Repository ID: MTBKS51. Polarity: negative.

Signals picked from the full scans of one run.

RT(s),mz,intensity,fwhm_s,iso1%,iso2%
400,621.333,4.2e0,4,-,-
400,218.876,1.1e1,4,-,-
400,623.180,1.0e1,5,-,-
401,444.141,2.7e1,3,-,-
401,476.105,1.0e1,7,-,-
402,161.891,4.1e0,6,-,-
402,506.121,4.9e1,4,-,-
402,206.974,2.7e1,5,-,-
402,173.871,1.5e1,4,-,-
402,545.321,9.1e0,5,-,-
402,147.895,7.1e0,8,-,-
402,427.109,4.1e0,4,-,-
403,352.855,9.0e0,4,-,-
404,492.111,1.4e1,11,-,-
404,102.951,3.7e1,30,-,-
404,160.911,7.1e0,4,-,-
404,135.905,5.2e0,9,-,-
405,137.012,4.1e1,32,-,-
405,262.856,1.2e1,5,-,-
405,112.984,1.0e1,3,-,-
405,128.931,5.1e0,7,-,-
405,162.985,1.8e1,18,-,-
405,183.017,1.4e1,10,-,-
405,114.937,9.1e0,7,-,-
405,125.874,6.1e0,5,-,-
406,603.341,3.6e1,6,-,-
406,146.941,2.6e1,20,-,-
406,633.241,4.1e0,5,-,-
406,765.250,3.0e0,5,-,-
406,117.934,2.1e1,6,-,-
406,173.871,1.4e1,3,-,-
406,677.120,6.1e0,5,-,-
406,129.940,5.1e0,4,-,-
407,262.867,1.7e1,5,-,-
407,118.992,1.2e1,2,-,-
407,143.937,5.1e0,4,-,-
408,125.931,9.1e0,5,-,-
409,118.994,9.7e0,4,-,-
409,605.369,6.1e0,3,-,-
409,103.923,1.6e1,10,-,-
409,709.368,5.1e0,4,-,-
410,744.234,5.1e0,4,-,-
411,100.934,2.6e1,8,-,-
411,603.331,2.6e1,5,-,-
411,180.908,7.1e0,6,-,-
412,171.875,8.8e0,3,-,-
413,476.102,6.1e0,4,-,-
413,307.859,5.1e0,4,-,-
413,619.359,4.1e0,4,-,-
413,233.909,4.1e0,3,-,-
414,173.877,1.6e1,5,-,-
414,103.919,1.6e1,5,-,-
414,147.891,6.4e0,8,-,-
415,101.946,1.4e1,6,-,-
416,151.930,7.5e0,3,-,-
417,144.923,1.4e1,9,-,-
417,188.870,4.1e0,10,-,-
418,206.975,2.9e1,12,-,-
418,352.859,1.3e1,4,-,-
419,135.912,5.1e0,7,-,-
419,387.781,5.1e0,4,-,-
420,114.935,7.6e0,4,-,-
420,162.986,1.9e1,10,-,-
420,183.020,1.6e1,3,-,-
421,190.929,1.4e1,7,-,-
421,263.873,8.2e0,6,-,-
421,151.925,5.9e0,5,-,-
422,217.859,1.0e1,4,-,-
422,165.904,5.1e0,5,-,-
422,146.937,2.1e1,4,-,-
423,102.953,2.7e1,12,-,-
423,180.903,5.6e0,4,-,-
423,122.897,4.2e0,7,-,-
424,103.925,2.0e1,8,-,-
424,183.015,1.6e1,6,-,-
424,163.904,6.1e0,4,-,-
425,206.974,2.7e1,5,-,-
425,173.876,1.6e1,7,-,-
425,162.895,7.2e0,3,-,-
425,217.874,9.4e0,5,-,-
425,112.986,8.1e0,4,-,-
425,429.795,7.0e0,4,-,-
428,218.873,1.9e1,4,-,-
429,145.939,2.0e1,3,-,-
429,118.996,9.1e0,7,-,-
429,150.915,5.1e0,4,-,-
429,117.931,2.3e1,14,-,-
430,173.872,1.7e1,9,-,-
430,114.936,1.2e1,7,-,-
430,101.948,1.1e1,9,-,-
430,425.112,4.1e0,6,-,-
431,187.850,6.7e0,6,-,-
431,188.857,4.1e0,4,-,-
432,100.935,2.7e1,16,-,-
432,178.980,1.6e1,8,-,-
433,102.951,3.6e1,29,-,-
433,134.898,9.1e0,7,-,-
433,145.936,2.3e1,11,-,-
433,103.922,1.6e1,9,-,-
433,376.788,5.1e0,4,-,-
433,125.874,5.1e0,3,-,-
434,162.985,1.6e1,4,-,-
434,125.928,1.4e1,3,-,-
434,217.868,7.1e0,3,-,-
434,334.811,4.1e0,4,-,-
435,206.978,2.5e1,7,-,-
435,114.939,1.2e1,4,-,-
436,134.988,1.9e1,9,-,-
437,125.933,1.4e1,6,-,-
437,118.993,1.1e1,6,-,-
438,146.940,2.7e1,14,-,-
438,173.877,1.8e1,3,-,-
438,174.879,1.4e1,4,-,-
439,128.930,8.1e0,4,-,-
439,137.010,3.9e1,17,-,-
439,100.935,2.6e1,11,-,-
440,218.875,1.4e1,7,-,-
440,104.926,7.1e0,4,-,-
440,425.097,5.1e0,5,-,-
441,206.975,3.1e1,7,-,-
442,162.985,1.8e1,9,-,-
442,103.924,1.6e1,2,-,-
443,118.995,1.1e1,5,-,-
443,125.875,1.1e1,5,-,-
444,101.932,5.7e0,4,-,-
444,242.178,3.9e1,4,-,-
444,125.929,1.1e1,4,-,-
445,469.791,1.1e1,6,-,-
445,114.933,8.1e0,2,-,-
445,542.732,4.1e0,6,-,-
445,183.015,1.3e1,4,-,-
446,173.872,2.1e1,4,-,-
446,103.923,1.6e1,7,-,-
446,352.865,1.3e1,7,-,-
446,142.937,8.5e0,2,-,-
446,154.934,5.1e0,4,-,-
446,118.014,3.0e0,4,-,-
447,206.977,3.1e1,6,-,-
447,190.928,1.7e1,7,-,-
448,112.994,6.1e0,8,-,-
449,262.857,1.4e1,6,-,-
449,125.933,9.1e0,5,-,-
449,183.018,2.0e1,4,-,-
450,129.881,4.1e0,5,-,-
450,114.943,1.2e1,9,-,-
450,127.875,6.1e0,6,-,-
451,189.931,6.1e0,3,-,-
451,144.930,1.7e1,4,-,-
452,146.939,2.4e1,7,-,-
452,103.918,1.8e1,6,-,-
452,134.991,1.3e1,5,-,-
454,165.904,8.1e0,4,-,-
455,190.868,8.5e0,4,-,-
455,144.926,2.3e1,5,-,-
456,174.878,2.1e1,7,-,-
456,137.011,4.6e1,36,-,-
456,173.874,2.1e1,4,-,-
456,112.991,1.0e1,4,-,-
457,154.944,6.1e0,7,-,-
457,187.976,9.4e0,7,-,-
457,476.097,3.0e0,5,-,-
458,229.026,6.1e0,3,-,-
459,216.869,6.5e0,5,-,-
460,117.933,2.5e1,6,-,-
461,263.860,9.1e0,4,-,-
461,190.925,1.5e1,4,-,-
461,476.115,9.1e0,4,-,-
461,171.877,8.7e0,9,-,-
462,262.862,1.5e1,9,-,-
462,104.932,4.7e0,4,-,-
462,162.985,2.1e1,13,-,-
462,118.939,8.1e0,6,-,-
462,146.890,5.1e0,8,-,-
463,144.923,1.7e1,11,-,-
463,135.906,8.6e0,7,-,-
463,152.912,3.0e0,4,-,-
463,229.021,7.0e0,6,-,-
464,114.935,1.4e1,5,-,-
464,987.444,4.1e0,4,-,-
465,190.930,1.4e1,8,-,-
465,352.859,1.1e1,4,-,-
465,206.976,3.2e1,10,-,-
465,178.983,1.4e1,9,-,-
466,378.788,7.1e0,9,-,-
467,210.956,3.0e0,3,-,-
467,173.874,2.6e1,5,-,-
469,126.938,8.1e0,6,-,-
469,189.859,5.1e0,5,-,-
470,206.976,3.4e1,11,-,-
470,118.935,1.0e1,9,-,-
471,531.274,9.1e0,4,-,-
471,135.905,8.1e0,3,-,-
472,117.931,2.2e1,4,-,-
472,542.712,6.9e0,4,-,-
473,144.927,2.2e1,8,-,-
473,171.883,7.1e0,5,-,-
473,171.937,7.1e0,5,-,-
474,103.923,1.7e1,24,-,-
475,146.937,2.1e1,6,-,-
475,118.996,7.1e0,6,-,-
